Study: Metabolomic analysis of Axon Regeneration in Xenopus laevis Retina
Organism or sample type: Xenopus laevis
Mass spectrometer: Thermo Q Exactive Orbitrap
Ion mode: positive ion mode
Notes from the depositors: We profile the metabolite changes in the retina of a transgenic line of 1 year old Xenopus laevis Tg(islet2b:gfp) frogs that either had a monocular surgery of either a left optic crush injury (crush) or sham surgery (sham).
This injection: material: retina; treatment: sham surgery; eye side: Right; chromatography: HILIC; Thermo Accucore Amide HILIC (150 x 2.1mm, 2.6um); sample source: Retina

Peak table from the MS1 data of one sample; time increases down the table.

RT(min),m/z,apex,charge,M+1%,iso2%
5.79,133.0758,3.8e5,-,-,-
5.80,195.1222,5.2e5,-,-,-
5.80,136.1118,4.6e5,-,-,-
5.80,124.1119,1.8e5,-,-,-
5.80,192.1224,1.7e5,-,-,-
5.80,280.0957,1.6e5,-,-,-
5.80,236.1122,8.6e4,-,-,-
5.80,406.9301,7.3e4,-,-,-
5.80,136.0614,7.0e4,-,-,-
5.80,112.1121,7.0e4,-,-,-
5.82,123.0844,7.7e4,-,-,-
5.84,105.0446,1.5e5,-,-,-
5.87,135.0026,1.7e5,-,-,-
5.89,278.0663,1.5e5,-,-,-
5.89,304.2988,1.5e5,1,20,-
5.89,313.1975,1.4e5,-,-,-
5.89,75.0939,1.1e5,-,-,-
5.91,151.0961,1.1e5,-,-,-
5.98,154.0583,7.4e5,-,-,-
5.98,90.9770,6.3e5,-,-,-
5.98,568.3381,6.1e5,1,26,6
5.98,146.0185,5.6e5,-,-,-
5.98,215.1248,5.4e5,1,10,-
5.98,217.1041,4.4e5,-,-,-
5.98,273.1664,4.3e5,1,13,-
5.98,150.0580,3.1e5,-,-,-
5.98,255.1559,3.0e5,1,16,-
5.98,104.9924,2.9e5,-,-,-
5.98,265.1110,2.8e5,-,-,-
5.98,135.0026,2.6e5,-,-,-
5.98,103.9556,2.5e5,-,-,-
5.98,105.1042,2.4e5,-,-,-
5.98,522.3539,2.2e5,-,-,-
5.98,256.2990,2.2e5,-,-,-
5.98,173.0780,2.1e5,-,-,-
5.98,143.1176,2.0e5,-,-,-
5.98,138.1023,1.8e5,-,-,-
5.98,147.9833,1.7e5,-,-,-
5.98,526.2913,1.6e5,1,39,-
5.98,106.9507,1.6e5,-,-,-
5.98,182.0855,1.6e5,-,-,-
5.98,298.3095,1.5e5,-,-,-
5.98,304.2989,1.5e5,-,-,-
5.98,176.0289,1.3e5,-,-,-
5.98,494.3226,1.3e5,-,-,-
5.98,170.0322,1.3e5,-,-,-
5.98,105.9538,1.3e5,-,-,-
5.98,313.1975,1.3e5,-,-,-
5.98,196.1440,1.2e5,-,-,-
5.98,332.3301,1.2e5,-,-,-
5.98,496.3382,1.2e5,-,-,-
5.98,194.1171,1.1e5,-,-,-
5.98,278.0662,1.1e5,2,53,-
5.98,136.0503,9.8e4,-,-,-
5.98,168.1128,9.2e4,-,-,-
5.98,140.0679,9.1e4,-,-,-
5.98,164.1278,8.1e4,-,-,-
5.98,329.3152,7.8e4,-,-,-
5.98,226.1043,7.5e4,-,-,-
5.98,147.9768,7.5e4,-,-,-
5.98,300.3251,7.4e4,-,-,-
5.98,237.0297,6.9e4,-,-,-
6.01,76.0762,5.8e5,1,4,-
6.03,132.0805,1.9e5,-,-,-
6.17,97.0765,7.5e5,-,-,-
6.17,103.1315,6.0e5,-,-,-
6.17,86.0970,4.2e5,-,-,-
6.17,88.1126,3.5e5,-,-,-
6.17,106.9509,2.8e5,-,-,-
6.17,75.0941,2.6e5,-,-,-
6.17,85.0766,1.3e5,-,-,-
6.17,105.0742,1.0e5,-,-,-
6.17,120.0558,9.2e4,-,-,-
6.17,108.0811,8.1e4,-,-,-
6.17,151.0964,7.6e4,-,-,-
6.19,222.1698,8.8e5,1,11,-
6.19,135.0029,8.7e5,-,-,-
6.19,196.0038,7.2e5,-,-,-
6.19,138.1026,7.0e5,-,-,-
6.19,114.1280,7.0e5,-,-,-
6.19,173.0784,7.0e5,-,-,-
6.19,158.9640,6.8e5,-,-,-
6.19,279.0931,6.7e5,1,18,-
6.19,250.2010,6.7e5,-,-,-
6.19,240.1803,6.1e5,-,-,-
6.19,304.2995,5.8e5,-,-,-
6.19,172.9797,5.5e5,-,-,-
6.19,170.0326,5.3e5,-,-,-
6.19,166.0862,5.1e5,-,-,-
6.19,298.3102,5.1e5,-,-,-
6.19,126.0221,5.0e5,-,-,-
6.19,265.1115,4.9e5,-,-,-
6.19,313.1982,4.8e5,-,-,-
6.19,196.1444,4.7e5,-,-,-
6.19,158.1539,4.6e5,1,9,-
6.19,195.1226,4.6e5,-,-,-
6.19,251.1851,4.4e5,-,-,-
6.19,203.2230,4.4e5,-,-,-
6.19,278.0669,4.1e5,-,-,-
6.19,150.0583,4.0e5,-,-,-
6.19,114.0665,3.6e5,-,-,-
6.19,226.9513,3.6e5,-,-,-
6.19,522.3550,3.6e5,1,31,-
6.19,332.3308,3.6e5,-,-,-
6.19,80.9485,3.5e5,-,-,-
6.19,494.3234,3.5e5,1,15,-
6.19,233.1746,3.4e5,-,-,-
6.19,151.1441,3.4e5,-,-,-
6.19,168.1131,3.3e5,-,-,-
6.19,198.0872,3.2e5,-,-,-
6.19,278.2324,3.2e5,-,-,-
6.19,261.1307,3.2e5,-,-,-
6.19,143.0485,3.2e5,-,-,-
6.19,120.1021,2.9e5,-,-,-
6.19,141.1022,2.9e5,-,-,-
6.19,133.0760,2.9e5,-,-,-
6.19,318.2919,2.8e5,-,-,-
6.19,301.2847,2.7e5,-,-,-
6.19,308.2429,2.7e5,-,-,-
6.19,196.1332,2.5e5,-,-,-
6.19,212.1027,2.5e5,-,-,-
6.19,300.3259,2.5e5,-,-,-
6.19,296.2429,2.4e5,-,-,-
6.19,219.1490,2.3e5,-,-,-
6.19,240.9669,2.2e5,-,-,-
6.19,526.2923,2.2e5,-,-,-
6.19,121.9745,2.1e5,-,-,-
6.19,496.3390,2.1e5,1,31,-
6.19,134.1176,2.0e5,-,-,-
6.19,135.0917,2.0e5,-,-,-
6.19,590.3211,2.0e5,1,32,-
6.19,148.0038,1.9e5,-,-,-
6.19,329.3159,1.9e5,-,-,-
6.19,178.1226,1.9e5,-,-,-
6.19,144.1383,1.8e5,-,-,-
6.19,352.1821,1.8e5,-,-,-
6.19,129.1023,1.8e5,-,-,-
6.19,127.1231,1.8e5,-,-,-
6.19,137.1187,1.8e5,-,-,-
6.19,141.1385,1.6e5,-,-,-
6.19,169.1335,1.6e5,-,-,-
6.19,69.0454,1.6e5,-,-,-
6.19,305.1568,1.5e5,-,-,-
6.19,146.0187,1.5e5,-,-,-
6.19,544.3383,1.5e5,-,-,-
6.19,192.1229,1.5e5,-,-,-
6.19,84.0814,1.5e5,-,-,-
6.19,156.1383,1.5e5,-,-,-
6.19,208.1178,1.4e5,-,-,-
6.19,82.0487,1.4e5,-,-,-
6.19,205.0793,1.4e5,-,-,-
6.19,157.0971,1.4e5,-,-,-
6.19,331.2086,1.4e5,-,-,-
6.19,323.2247,1.3e5,-,-,-
6.19,146.1175,1.3e5,-,-,-
6.19,168.1229,1.3e5,-,-,-
6.19,222.0458,1.3e5,-,-,-
6.19,173.1073,1.2e5,-,-,-
6.19,271.1513,1.2e5,-,-,-
6.19,174.9379,1.2e5,-,-,-
6.19,272.1853,1.2e5,-,-,-
6.19,160.1331,1.2e5,-,-,-
6.19,256.1751,1.1e5,-,-,-
6.19,270.3152,1.1e5,-,-,-
6.19,137.0458,1.1e5,-,-,-
6.19,124.0969,1.1e5,-,-,-
6.19,174.1488,1.1e5,-,-,-
6.19,242.9252,1.1e5,-,-,-
6.19,96.0561,1.1e5,-,-,-
6.19,188.9536,1.1e5,-,-,-
6.19,160.0967,1.1e5,-,-,-
6.19,271.1303,1.1e5,-,-,-
6.19,72.0815,1.0e5,-,-,-
6.19,131.0815,1.0e5,-,-,-
6.19,542.3235,1.0e5,-,-,-
6.19,134.1288,9.8e4,-,-,-
6.19,300.2011,9.7e4,-,-,-
6.19,156.0420,9.4e4,-,-,-
6.19,157.1699,9.4e4,-,-,-
6.19,87.0446,9.4e4,-,-,-
6.19,148.0967,9.4e4,-,-,-
6.19,241.0492,9.2e4,-,-,-
6.19,114.0916,8.8e4,-,-,-
6.19,171.1492,8.7e4,-,-,-
6.19,224.1854,8.6e4,-,-,-
6.19,136.0505,8.5e4,-,-,-
6.19,198.0976,8.4e4,-,-,-
6.19,115.0868,8.2e4,-,-,-
6.19,382.1620,8.0e4,-,-,-
6.19,140.1069,7.7e4,-,-,-
6.19,123.9715,7.4e4,-,-,-
6.19,205.1433,7.2e4,-,-,-
6.19,349.1829,7.2e4,-,-,-
6.19,548.2740,6.9e4,-,-,-
6.19,124.1122,6.8e4,-,-,-
6.19,164.0917,6.8e4,-,-,-
6.21,84.0642,7.5e5,-,-,-
6.21,121.0162,1.8e5,-,-,-
6.21,81.9883,1.7e5,-,-,-
6.21,115.1230,1.3e5,-,-,-
